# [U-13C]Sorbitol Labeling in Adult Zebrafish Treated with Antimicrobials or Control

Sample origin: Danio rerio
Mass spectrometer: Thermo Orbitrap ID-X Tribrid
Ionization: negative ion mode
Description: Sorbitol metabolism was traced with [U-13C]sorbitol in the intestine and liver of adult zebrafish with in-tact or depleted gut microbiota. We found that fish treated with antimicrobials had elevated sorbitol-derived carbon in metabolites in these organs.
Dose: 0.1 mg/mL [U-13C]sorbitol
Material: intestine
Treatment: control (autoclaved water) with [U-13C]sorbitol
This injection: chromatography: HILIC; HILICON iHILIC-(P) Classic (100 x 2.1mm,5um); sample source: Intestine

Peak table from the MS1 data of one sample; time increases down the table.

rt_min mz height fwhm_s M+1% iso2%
9.84 248.974 5.2e3 5 - -
9.84 329.062 3.7e3 8 - -
9.84 232.028 3.5e3 10 - -
9.85 119.037 1.7e4 5 - -
9.85 141.020 1.5e4 34 - -
9.85 112.987 8.0e3 6 - -
9.85 572.080 4.7e3 8 28 -
9.87 306.060 5.1e3 4 - -
9.87 288.066 4.4e3 7 - -
9.87 324.105 3.4e3 6 - -
9.88 328.059 4.6e4 8 - -
9.88 293.176 1.3e4 45 - -
9.88 613.160 1.3e4 6 20 10
9.89 125.900 3.7e4 5 - -
9.89 76.520 6.6e3 9 - -
9.89 387.089 5.3e3 6 - -
9.89 243.011 3.7e3 7 - -
9.90 272.089 9.0e3 8 15 -
9.90 327.103 8.7e3 8 - -
9.90 264.054 6.6e3 8 - -
9.90 631.178 4.4e3 6 - -
9.91 78.959 4.9e4 2 - -
9.91 160.911 7.7e3 5 - -
9.91 180.030 7.2e3 15 - -
9.91 185.056 5.2e3 5 - -
9.91 76.519 4.9e3 8 - -
9.92 158.912 8.9e3 5 - -
9.92 173.423 3.6e3 31 - -
9.93 89.025 1.0e5 3 - -
9.93 242.072 7.4e3 6 - -
9.93 191.021 5.6e3 6 - -
9.93 203.067 5.0e3 7 - -
9.93 146.041 4.5e3 2 - -
9.93 169.048 3.4e3 2 - -
9.94 102.056 3.2e4 2 - -
9.94 305.018 4.2e3 8 - -
9.94 168.039 3.8e3 3 - -
9.95 89.025 9.8e4 8 - -
9.95 489.143 2.1e4 6 17 -
9.95 116.935 5.2e3 3 - -
9.95 135.030 4.4e3 4 - -
9.95 507.160 3.7e3 6 - -
9.95 68.996 3.6e3 6 - -
9.96 321.087 4.7e3 16 - -
9.96 242.069 3.6e3 9 - -
9.97 217.005 1.0e4 6 - -
9.97 156.992 4.6e3 8 - -
9.98 255.235 9.9e3 5 - -
9.98 228.064 4.7e3 9 - -
9.98 218.035 4.6e3 10 - -
9.98 146.026 3.9e3 5 - -
9.98 147.031 3.9e3 7 - -
9.99 425.147 2.8e4 7 10 -
9.99 663.106 4.0e3 9 - -
10.00 125.900 3.1e4 3 - -
10.00 122.985 1.3e4 9 - -
10.00 128.037 4.3e3 7 - -
10.01 324.083 5.1e3 15 - -
10.02 329.113 6.0e4 6 9 2
10.02 662.103 1.3e4 9 - -
10.02 168.049 1.0e4 3 - -
10.02 244.086 8.0e3 8 17 -
10.03 228.049 9.4e3 12 - -
10.03 129.039 6.3e3 9 - -
10.03 476.166 3.8e3 7 - -
10.04 168.048 1.1e4 8 - -
10.04 147.043 6.1e3 7 - -
10.04 168.029 5.4e3 5 - -
10.05 78.959 1.1e5 5 - -
10.05 242.090 1.6e4 9 - -
10.05 315.081 4.3e3 10 - -
10.05 87.009 4.1e3 6 - -
10.06 169.048 6.3e3 3 - -
10.07 123.902 9.7e4 7 - -
10.08 168.028 9.2e3 13 - -
10.08 228.051 5.3e3 12 - -
10.09 131.036 5.4e3 3 - -
10.09 83.025 5.1e3 4 - -
10.10 120.039 6.2e3 5 - -
10.10 154.027 6.0e3 8 - -
10.11 102.056 1.3e5 4 - -
10.11 173.057 9.4e3 8 - -
10.11 205.035 4.1e3 11 - -
10.12 89.025 1.2e5 5 - -
10.12 73.030 1.5e4 7 - -
10.12 337.082 3.4e3 13 - -
10.13 125.900 5.7e4 36 - -
10.13 87.009 9.7e3 5 7 -
10.13 96.970 6.8e3 5 - -
10.14 181.038 8.3e3 4 - -
10.14 270.082 7.4e3 10 12 -
10.14 112.999 4.3e3 5 - -
10.16 177.040 5.3e3 11 - -
10.16 99.007 3.5e3 5 - -
10.17 123.902 1.2e5 36 - -
10.17 349.075 4.1e3 10 - -
10.18 87.009 1.3e4 5 - -
10.19 141.013 4.7e3 4 - -
10.19 341.084 3.4e3 11 - -
10.21 248.975 3.5e3 7 - -
